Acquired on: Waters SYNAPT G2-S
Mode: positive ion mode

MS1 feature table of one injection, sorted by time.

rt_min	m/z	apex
7.41	280.091	4.5e2
7.41	195.116	4.2e2
7.42	1056.277	7.4e2
7.42	909.233	3.9e2
7.43	982.251	5.9e2
7.49	610.180	4.9e2
7.50	154.084	5.7e2
7.50	460.472	4.2e2
7.51	258.278	4.4e2
7.51	983.261	5.2e2
7.51	271.197	3.9e2
7.52	395.188	4.4e2
7.53	909.245	6.0e2
7.53	1057.277	4.0e2
7.53	611.174	4.6e2
7.53	230.245	4.2e2
7.54	981.272	5.3e2
7.54	280.092	4.7e2
7.54	908.229	4.0e2
7.54	1055.273	5.8e2
7.55	835.227	5.9e2
7.56	982.263	8.0e2
7.56	610.172	5.4e2
7.57	195.119	6.3e2
7.58	687.191	4.3e2
7.59	610.176	4.9e2
7.59	149.024	4.8e2
7.59	1056.281	4.6e2
7.59	111.090	4.5e2
7.60	183.191	4.3e2
7.62	982.252	6.5e2
7.63	1056.282	5.9e2
7.63	1055.278	5.3e2
7.63	488.200	4.0e2
7.64	907.252	7.0e2
7.65	761.200	5.0e2
7.67	835.224	7.1e2
7.68	326.376	5.6e2
7.68	280.092	4.8e2
7.71	909.243	6.0e2
7.71	169.095	4.0e2
7.73	373.135	4.6e2
7.73	982.264	6.9e2
7.73	980.272	6.0e2
7.73	395.186	5.1e2
7.75	180.101	4.8e2
7.75	1056.272	5.7e2
7.75	983.260	5.0e2
7.75	242.281	4.9e2
7.76	686.191	5.6e2
7.76	226.104	4.7e2
7.77	760.215	6.9e2
7.77	346.126	5.3e2
7.77	516.536	4.2e2
7.80	685.192	7.1e2
7.81	324.144	7.0e2
7.81	1055.280	6.0e2
7.81	408.175	6.3e2
7.81	258.276	5.5e2
7.81	112.894	4.8e2
7.82	907.232	4.7e2
7.82	375.092	5.0e2
7.84	306.302	8.0e2
7.86	140.000	8.2e2
7.86	980.269	6.2e2
7.86	910.242	4.5e2
7.86	981.265	8.1e2
7.87	195.116	5.2e2
7.87	761.207	4.9e2
7.87	1128.297	5.1e2
7.88	302.101	6.3e2
7.88	479.211	3.9e2
7.89	761.214	4.0e2
7.91	199.105	4.8e2
7.92	686.193	5.7e2
7.94	111.090	7.3e2
7.97	195.118	6.1e2
7.97	983.266	4.3e2
7.98	135.043	4.8e2
7.98	488.198	4.8e2
7.98	516.235	4.0e2
7.98	752.233	4.0e2
7.99	1056.280	6.7e2
7.99	833.240	5.7e2
8.01	258.275	5.0e2
8.01	417.162	4.1e2
8.01	354.233	4.6e2
8.02	760.215	8.0e2
8.02	685.193	7.1e2
8.02	835.234	4.4e2
8.02	1128.305	5.2e2
8.04	226.104	7.6e2
8.04	1055.294	4.2e2
8.05	324.145	5.7e2
8.06	1055.269	4.8e2
8.06	983.254	5.0e2
8.07	414.159	4.5e2
8.07	280.093	4.3e2
8.07	909.253	4.2e2
8.08	324.140	4.5e2
